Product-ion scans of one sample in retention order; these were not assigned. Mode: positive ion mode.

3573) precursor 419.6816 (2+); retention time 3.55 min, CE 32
129.103 100
234.109 57
186.125 55
110.072 48
84.082 31
75.044 26
113.035 26
211.119 25
419.686 23
239.114 22
128.082 20
84.045 20
83.061 19
147.077 17
70.065 15
217.081 14
86.097 13
319.010 13
136.075 12
280.979 12
199.072 12
235.082 10
401.212 10
255.146 10
273.155 10
169.098 9
133.049 9
72.081 9

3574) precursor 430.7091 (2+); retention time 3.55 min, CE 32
147.077 100
130.050 96
84.044 90
129.102 65
84.081 64
101.071 34
262.104 30
86.097 23
102.055 22
201.124 20
714.348 20
88.040 19
454.238 17
227.065 15
185.058 15
244.092 14
245.078 14
226.120 14
357.214 14
471.245 14
357.676 12
70.029 12
599.315 11
244.134 11
209.093 11
243.110 10
715.334 10
183.113 10

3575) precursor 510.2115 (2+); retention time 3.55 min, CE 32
510.214 100
382.119 74
110.071 64
129.103 52
364.110 36
156.077 29
113.035 29
84.081 27
84.044 25
86.096 18
101.071 17
253.083 17
120.065 16
466.228 16
235.071 15
170.044 14
459.878 14
230.110 14
72.080 13
200.138 12
130.105 11
336.124 11
110.057 10

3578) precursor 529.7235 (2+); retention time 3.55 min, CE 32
445.240 100
129.102 97
355.125 53
101.071 48
84.044 48
227.066 46
186.123 41
261.156 30
704.323 30
244.092 29
181.061 27
84.081 26
370.211 24
348.185 20
532.273 19
412.149 19
204.134 19
647.297 18
199.070 18
446.243 17
371.117 14
185.091 14
157.097 13
129.069 12
209.056 11
169.061 10
520.728 10
238.082 10

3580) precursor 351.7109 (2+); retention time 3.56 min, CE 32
86.096 100
185.165 94
129.102 83
490.262 50
72.081 40
186.124 26
213.160 25
84.081 18
344.193 15
257.160 13
491.264 9
234.108 8
186.167 8
419.226 7
362.205 6
171.113 5
589.328 5
147.076 4
87.100 4
110.072 4
130.105 4
295.165 3

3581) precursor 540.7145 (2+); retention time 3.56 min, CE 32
540.714 100
129.102 28
549.155 19
84.081 15
532.282 12
101.071 8
84.045 8
477.173 6
227.066 6
187.145 6
186.123 5
251.112 5
479.223 5
651.271 5
726.318 4
427.683 4
181.060 4
355.123 4
550.151 4
244.090 4
419.174 4
204.133 4
554.247 4
392.190 4
445.239 3
469.204 3
531.708 3
157.098 3

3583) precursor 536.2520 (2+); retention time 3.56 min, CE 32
536.253 100
110.071 72
421.717 28
527.741 17
253.093 15
705.369 11
422.219 11
590.341 10
527.247 9
84.081 9
472.205 9
462.244 9
357.670 8
175.119 7
129.102 7
130.066 7
577.272 6
235.082 6
528.240 6
349.124 5
87.055 5
88.039 5
112.087 5
115.087 4
482.163 4
472.704 4
276.167 4
184.072 4

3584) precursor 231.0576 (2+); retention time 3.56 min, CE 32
75.044 100
113.035 85
187.002 82
168.992 76
110.976 57
73.028 53
57.034 53
112.991 53
241.013 45
85.028 41
223.003 40
243.028 40
225.019 35
158.029 32
133.049 32
136.904 29
143.001 29
168.103 26
150.982 25
188.924 25
131.001 25
253.010 24
159.030 24
170.914 23
185.012 22
301.033 22
229.011 21
211.003 21

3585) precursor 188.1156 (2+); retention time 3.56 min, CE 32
70.029 100
129.102 81
84.081 80
260.197 50
86.096 44
74.024 26
147.113 20
243.172 19
69.070 9
132.102 7
88.039 7
117.074 6
101.108 5
261.204 5
226.115 5
130.087 4
198.125 4
130.105 4
116.070 3

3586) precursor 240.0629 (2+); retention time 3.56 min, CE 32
75.044 100
225.019 55
168.992 51
113.035 49
159.031 47
187.002 45
150.984 44
60.022 43
85.029 39
223.003 39
57.034 36
110.975 34
60.028 32
112.991 30
181.916 30
302.788 30
226.044 29
73.029 28
195.675 25
132.978 24
151.931 24

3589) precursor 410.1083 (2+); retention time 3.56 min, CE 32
75.044 100
129.103 95
264.051 86
395.053 81
215.046 63
110.072 59
70.065 54
133.050 51
337.081 50
84.045 46
84.081 43
113.034 40
86.096 35
527.096 32
57.034 32
225.018 28
85.028 27
271.057 26
115.039 24
223.001 22
211.000 22
73.029 21
60.045 20
74.060 19
208.036 18
264.552 18
112.991 18
413.057 18

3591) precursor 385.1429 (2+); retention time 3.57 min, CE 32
84.044 100
110.072 62
129.102 56
84.081 51
86.097 49
158.093 32
183.113 31
175.120 30
431.208 24
292.238 22
106.050 20
70.065 20
116.071 19
252.991 19
312.111 17
181.062 17
380.171 17
276.117 15
102.055 13
195.087 12
60.045 12
88.039 10
317.008 10
431.889 10
70.029 10
120.801 8

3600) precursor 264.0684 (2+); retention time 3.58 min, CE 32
264.068 100
84.045 83
219.053 82
242.056 60
241.066 60
102.055 54
255.063 33
232.061 24
308.056 22
290.044 22
354.061 16
210.048 16
233.052 16
219.555 15
336.051 14
242.558 12
241.565 11
130.050 10
140.002 9
225.017 9
223.042 8
269.045 8
148.060 6
326.065 6
140.071 5
255.564 5
334.072 5
398.085 5

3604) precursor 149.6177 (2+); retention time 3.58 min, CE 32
103.089 100
89.073 87
94.065 83
112.112 56
82.065 47
105.935 27
84.081 26
84.960 19
121.029 15
103.590 14
149.618 13
111.023 10
106.992 9
89.575 9
95.069 7
55.935 7
121.008 7
148.112 6
125.003 4
72.937 4
70.066 4
103.055 4
71.929 4
82.568 4
78.996 4

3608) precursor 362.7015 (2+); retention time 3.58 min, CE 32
201.123 100
86.097 76
185.166 53
512.254 52
362.700 43
110.072 36
84.081 33
187.144 28
72.081 24
229.120 22
84.044 21
88.039 20
129.102 19
106.050 18
120.081 17
94.769 14
216.100 14
213.160 13
79.558 12
80.808 12
55.251 10
85.358 10
53.091 10

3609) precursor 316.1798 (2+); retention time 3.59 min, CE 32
116.071 100
187.108 71
201.087 34
70.065 8
130.050 4
84.045 4
183.076 3

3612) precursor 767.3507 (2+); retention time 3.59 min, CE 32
767.353 100
129.103 14
110.071 13
758.354 6
658.288 5
714.817 4
195.088 4
758.848 4
1187.476 3
715.316 3
157.099 3
757.850 3
594.244 2
705.817 2
702.816 2
621.230 2
347.232 2
226.121 2
943.415 2
355.127 2
703.305 2
241.083 2
1220.568 2
1201.518 1
415.523 1

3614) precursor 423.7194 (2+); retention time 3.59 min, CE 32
414.715 100
423.720 90
415.213 38
358.173 31
84.045 27
110.071 25
367.177 16
86.096 13
70.065 13
159.076 11
102.055 11
349.167 9
88.039 9
358.672 8
294.677 8
112.087 8
136.075 7
405.707 6
129.102 6
331.154 6
187.072 5
84.081 5
165.056 5
175.118 5
367.674 5
115.086 5
262.139 5
285.665 5

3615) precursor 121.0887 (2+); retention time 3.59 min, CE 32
121.088 100
107.073 19
94.065 18
93.057 10
148.112 10
84.960 9
134.096 7
104.058 4
111.023 4
93.070 2
93.013 2
78.997 2
95.069 1
108.076 1
88.953 1
104.949 1
55.055 1
97.009 1
174.130 1
149.115 1
173.443 1
179.309 1
95.445 1
142.048 1

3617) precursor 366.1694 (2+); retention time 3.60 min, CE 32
138.055 100
168.065 41
84.044 34
156.076 33
70.065 32
235.080 26
110.071 25
276.107 22
129.102 20
204.088 20
102.056 19
84.080 17
727.959 15
479.724 15
392.644 15
200.140 14
251.146 14
86.096 13
143.828 13

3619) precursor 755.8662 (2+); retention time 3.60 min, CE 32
755.870 100
129.102 10
110.072 7
747.353 6
746.867 6
261.156 4
157.097 4
332.194 4
216.098 3
295.140 3
682.819 2
105.066 2
147.113 2
691.819 2
258.108 2
226.121 2
747.838 2
209.092 2
683.309 2
185.092 2
675.379 2
313.151 2
812.439 2
240.090 2
442.184 2
241.082 2
707.337 2
130.086 2

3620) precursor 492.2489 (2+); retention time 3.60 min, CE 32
492.249 100
110.071 74
129.102 32
86.097 26
133.061 21
84.081 18
483.737 16
426.703 13
249.097 13
266.125 13
427.196 12
87.055 12
88.039 12
370.705 11
84.045 11
381.151 11
246.146 10
147.076 10
70.065 9
229.117 8
136.075 8
212.093 8
221.103 8
469.744 7
435.705 7
227.066 6
369.677 6
101.071 6

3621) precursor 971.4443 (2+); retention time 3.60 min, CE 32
971.432 100
209.140 12
237.134 6
164.118 6
962.924 5
1290.618 4
962.427 4
652.270 4
1038.541 3
352.162 3
334.151 3
853.384 3
253.093 2
1705.704 2
904.357 2
963.414 2
1590.690 2
1291.618 2
1153.566 2
880.915 1
853.880 1
902.909 1
795.866 1
138.067 1
1039.540 1
1706.731 1
645.808 1
653.291 1

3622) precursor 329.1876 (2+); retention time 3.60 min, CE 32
86.096 100
88.039 46
129.102 33
110.072 32
87.055 30
84.081 24
320.182 20
329.191 20
84.044 17
249.098 17
133.061 15
221.103 15
132.102 14
70.029 12
263.641 9
297.145 8
272.645 7
101.071 7
304.100 7
320.687 7
266.124 7
259.081 7
426.711 6
282.140 6
379.663 6
417.707 5
208.108 5
248.115 5

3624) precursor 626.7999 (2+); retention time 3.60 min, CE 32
626.801 100
110.071 15
136.076 14
129.102 13
618.286 10
562.772 10
574.790 7
378.143 5
518.250 3
618.785 3
617.795 3
553.765 3
432.222 3
350.150 3
244.130 3
604.293 3
563.269 2
185.093 2
175.120 2
465.179 2
907.381 2
604.777 2
226.117 2
560.793 2
112.086 2
821.402 2
950.444 2
303.178 2

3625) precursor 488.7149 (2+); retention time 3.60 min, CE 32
102.055 100
148.061 73
259.093 67
84.044 54
241.082 47
130.050 38
213.086 28
195.077 27
342.130 25
324.118 24
110.071 17
167.082 16
140.071 15
129.102 14
296.127 12
277.104 11
185.094 11
187.074 10
141.066 8
159.077 7
84.081 6
241.129 5
169.061 5
262.143 5
280.089 4
662.971 4
70.066 4
722.677 4

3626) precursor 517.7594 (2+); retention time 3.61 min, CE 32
129.102 100
110.072 84
84.081 66
129.067 64
84.045 64
490.265 63
240.095 46
511.227 35
777.406 33
101.071 31
676.357 25
509.237 24
102.055 23
341.147 22
589.323 21
212.104 20
147.077 20
491.255 19
147.113 18
392.156 17
403.236 15
86.097 15
410.165 15
195.079 14
500.243 14
72.081 13
157.097 13
511.558 12

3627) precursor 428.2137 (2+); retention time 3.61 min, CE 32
110.071 100
136.075 79
84.044 79
159.077 67
70.065 67
88.039 56
84.081 31
86.097 30
182.081 30
124.040 27
129.102 26
187.144 26
141.066 23
165.054 23
507.565 22
99.056 21
101.071 20
70.029 16
253.094 15
501.887 15
187.072 15
507.896 14
504.578 13
531.241 12
504.248 11
247.109 11
502.225 10
119.050 10

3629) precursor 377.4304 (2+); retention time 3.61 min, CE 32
70.065 100
187.144 91
110.072 51
84.044 43
84.081 26
101.071 25
129.103 23
86.096 18
431.196 15
195.087 12
60.045 12
215.139 11
74.060 10
102.055 10
431.530 8
188.149 8
185.092 8
105.066 8
56.050 8
157.097 8
142.123 8
88.040 7
276.157 7
202.120 6
425.521 6
490.217 5
130.050 5
148.060 5

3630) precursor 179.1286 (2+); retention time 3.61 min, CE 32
84.960 100
161.012 87
118.943 55
104.963 52
132.959 48
86.096 42
90.948 40
133.017 33
72.937 28
150.969 28
136.953 26
70.065 19
74.953 18
116.964 18
88.968 15
115.007 15
88.932 14
84.081 12
244.166 11
146.938 11
164.948 11
102.970 11
132.979 10
122.975 9
151.029 9
160.951 8
100.932 8
181.134 8

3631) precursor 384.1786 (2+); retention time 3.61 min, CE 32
110.072 100
156.076 79
225.100 70
86.096 66
366.175 59
129.103 53
70.065 48
84.081 46
164.082 35
84.045 30
235.084 29
253.094 21
367.159 17
236.067 16
156.052 16
180.807 13
269.161 13
87.719 12

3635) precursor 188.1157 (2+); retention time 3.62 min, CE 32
143.126 100
101.071 74
102.075 54
86.097 52
173.994 48
142.124 34
88.040 34
87.100 30
144.122 30
70.029 30
117.075 28
84.081 26
129.104 23
74.060 23
260.197 19
125.116 18
142.014 17
144.100 16
116.071 16
84.044 15
58.066 14
75.064 13
56.050 11
155.984 10
70.065 10
74.043 9

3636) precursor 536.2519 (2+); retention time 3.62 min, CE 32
536.254 100
110.071 73
421.718 41
527.252 38
527.743 29
705.371 16
84.081 16
129.103 15
422.216 14
590.332 11
253.093 10
462.240 9
577.261 9
526.764 9
156.078 8
479.230 8
518.741 8
528.244 8
357.671 8
472.208 7
350.111 6
175.119 6
463.206 6
225.098 6
519.234 5
164.081 5
147.113 5
706.362 5

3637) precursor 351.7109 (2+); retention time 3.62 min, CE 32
295.156 100
84.044 55
102.055 28
343.187 25
86.096 24
286.151 24
287.179 24
222.656 23
70.065 23
342.693 22
295.658 22
286.646 20
313.169 18
166.114 17
112.087 16
230.635 14
175.119 13
115.087 10
288.204 10
256.627 7
110.071 7
313.670 7
343.687 7
290.166 6
287.678 6
241.083 6
334.182 6
223.158 6

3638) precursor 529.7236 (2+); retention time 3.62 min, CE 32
129.102 100
445.240 100
110.072 44
84.044 43
84.081 41
227.066 40
355.123 39
101.071 37
186.124 36
244.093 33
200.139 32
704.321 30
261.157 29
181.062 22
370.211 20
88.040 20
86.097 19
348.190 18
204.134 17
532.271 17
129.067 15
199.072 15
201.144 15
157.098 14
412.142 14
830.328 14
105.066 13
520.724 13

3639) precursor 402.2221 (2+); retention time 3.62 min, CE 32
402.222 100
345.680 35
74.060 12
287.177 11
346.181 10
222.656 7
84.044 6
203.103 6
230.634 6
102.055 5
70.065 5
166.115 5
380.210 5
175.119 4
323.664 4
556.326 4
112.087 3
140.070 3
231.094 3
115.087 3
393.711 3
86.096 3
685.361 2
56.050 2
380.712 2
168.065 2
185.094 2
287.681 2

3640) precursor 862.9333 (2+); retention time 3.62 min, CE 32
862.923 100
755.871 38
187.144 24
756.361 23
129.102 10
756.850 7
261.156 6
747.356 5
332.195 5
854.417 4
1510.682 4
216.098 4
746.867 4
853.937 3
812.434 3
295.140 3
313.152 3
157.097 3
747.842 3
675.378 3
442.187 3
147.113 3
226.120 3
1511.688 3
258.109 2
854.917 2
215.138 2
460.290 2

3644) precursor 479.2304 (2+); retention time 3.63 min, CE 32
479.231 100
110.071 54
253.093 43
421.717 24
470.226 20
705.368 17
225.098 16
590.340 13
236.067 13
415.183 11
470.724 10
462.243 10
577.273 10
235.083 9
422.218 9
136.088 8
368.121 8
84.081 8
129.103 7
406.178 6
357.667 6
175.120 5
180.077 5
70.065 5
350.110 5
166.061 5
207.087 5
208.071 4

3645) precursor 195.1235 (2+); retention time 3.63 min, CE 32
149.961 100
140.605 70
163.607 69
238.155 61
105.935 57
84.081 47
125.071 38
212.139 38
84.044 37
84.960 37
69.070 30
129.102 26
86.097 26
167.972 25
89.940 17
186.612 17
123.946 16
153.067 15
164.110 13
90.948 11
130.050 11
163.978 11
107.951 11
117.935 10
176.984 10
260.197 9
72.937 9
71.930 9

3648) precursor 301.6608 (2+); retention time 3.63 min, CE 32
106.050 100
283.050 65
86.096 64
129.103 55
252.134 39
84.081 34
60.045 33
285.029 30
70.065 26
212.104 25
114.055 23
213.148 20
204.632 19
323.172 19
69.070 16
136.076 11
84.044 11
235.142 11
269.002 10
217.230 10
253.132 10
209.094 10
83.765 10
113.070 10
202.110 9
103.976 8
136.794 8
134.128 8

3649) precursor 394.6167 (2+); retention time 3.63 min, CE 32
394.616 100
84.045 34
102.055 27
385.611 25
307.092 20
371.613 18
330.092 17
110.072 16
321.091 13
285.080 10
265.574 9
60.045 9
129.102 6
147.077 6
86.096 6
298.087 6
302.795 6
218.562 5
130.050 5
84.081 5
404.572 4
215.789 4
156.012 4
74.060 4
104.907 4
70.065 4

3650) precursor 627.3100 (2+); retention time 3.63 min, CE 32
627.310 100
129.102 35
110.071 33
574.793 15
378.143 13
518.245 10
575.285 9
618.294 7
350.147 7
465.171 6
244.130 5
907.384 5
226.119 5
565.786 4
518.747 4
347.228 4
593.228 4
618.800 4
560.793 3
219.135 3
774.357 3
792.365 3
447.162 3
198.125 3
464.195 2
437.184 2
462.259 2
507.278 2

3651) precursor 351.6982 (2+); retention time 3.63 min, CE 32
351.698 100
295.157 40
84.045 18
222.657 9
86.097 9
343.186 9
102.055 9
70.065 9
342.692 9
286.152 9
287.180 8
295.659 8
286.645 8
313.171 8
112.087 6
166.113 6
230.634 5
110.071 4
175.119 4
115.087 4
287.680 3
195.077 3
256.626 3
313.667 3
288.205 3
334.183 2
277.635 2
427.281 2

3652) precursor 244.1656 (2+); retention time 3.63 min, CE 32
86.097 100
275.173 39
204.134 34
129.103 34
185.164 33
116.071 26
147.113 24
84.081 24
102.038 23
72.081 22
198.131 18
130.086 13
84.045 12
374.239 12
244.167 11
229.932 10
186.124 9
70.065 9
87.100 9
230.005 7
132.102 6
69.070 5
156.048 5
133.106 5
187.108 4
164.035 4
102.051 4
213.164 4

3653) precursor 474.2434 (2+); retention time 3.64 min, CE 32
474.244 100
465.237 21
417.702 17
110.071 11
74.060 10
84.044 7
70.065 7
465.738 7
408.695 7
86.096 6
203.102 6
359.198 6
418.204 5
256.132 4
84.081 4
231.099 4
238.122 4
101.071 4
129.102 3
187.145 3
102.055 3
294.677 3
185.093 3
175.120 3
168.068 2
447.228 2
452.229 2
563.239 2

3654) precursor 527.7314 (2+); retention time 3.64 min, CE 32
200.140 100
86.096 44
827.330 40
110.071 38
88.039 30
213.098 28
183.113 25
155.118 21
228.134 20
244.093 12
584.244 11
828.325 11
141.102 10
133.061 9
470.710 8
950.394 8
84.045 7
201.144 7
221.103 7
527.733 7
324.134 6
87.055 6
249.098 6
101.071 5
138.091 5
211.108 5
129.067 5
452.191 5

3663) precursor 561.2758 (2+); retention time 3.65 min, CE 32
147.077 100
130.050 55
129.102 18
84.044 17
218.114 16
84.081 14
362.167 12
975.475 11
101.071 11
760.377 7
216.135 7
129.066 6
561.270 6
145.061 6
201.087 6
275.135 5
102.055 5
847.393 5
976.466 5
147.050 4
904.441 4
574.270 4
171.111 4
473.240 4
345.174 4
742.357 4
240.094 4
504.251 3

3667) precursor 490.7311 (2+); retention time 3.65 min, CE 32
110.071 100
490.731 96
223.156 29
251.150 25
730.313 19
178.135 12
615.285 9
843.400 7
442.204 6
138.067 6
86.096 6
70.066 6
386.215 5
731.299 5
116.070 4
111.074 4
112.087 4
83.061 3
633.251 3
501.216 3
481.727 3
433.203 3

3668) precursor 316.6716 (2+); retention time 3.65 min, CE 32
74.060 100
84.044 56
416.262 55
423.719 43
56.050 30
414.714 28
531.292 25
187.108 24
424.220 21
359.198 21
70.065 21
171.076 18
217.081 16
189.087 14
129.066 13
86.096 12
307.634 12
239.150 12
417.264 12
415.212 12
358.171 11
136.076 11
203.102 10
72.081 10
350.195 10
367.175 9
359.701 9
116.071 9

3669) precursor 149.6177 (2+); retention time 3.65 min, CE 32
89.073 100
103.089 85
94.065 85
112.112 60
82.065 51
105.935 46
84.960 28
84.081 27
121.028 25
106.992 20
111.023 20
149.618 19
55.935 13
89.574 13
71.930 12
103.590 11
123.945 11
72.937 10
148.111 8
90.947 7
125.002 7
78.997 6
93.013 5
121.010 5
113.116 5
69.745 4

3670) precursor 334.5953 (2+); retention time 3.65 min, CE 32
250.569 100
334.596 93
227.566 72
84.044 47
201.123 32
110.071 28
86.096 26
178.050 26
214.061 23
139.084 21
187.071 20
251.070 19
70.065 17
306.081 17
84.081 16
193.053 14
112.112 13
228.065 13
317.213 13
212.561 12
229.117 12
385.105 11
199.058 10
129.102 10
148.088 10
552.238 10
88.038 9
279.074 9

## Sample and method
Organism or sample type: Homo sapiens
Acquired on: Thermo Q Exactive HF-X Orbitrap
Sample: birth outcome: Live birth; material: seminal plasma; clinical group: low semen quality; seminal quality: LSQ
Project: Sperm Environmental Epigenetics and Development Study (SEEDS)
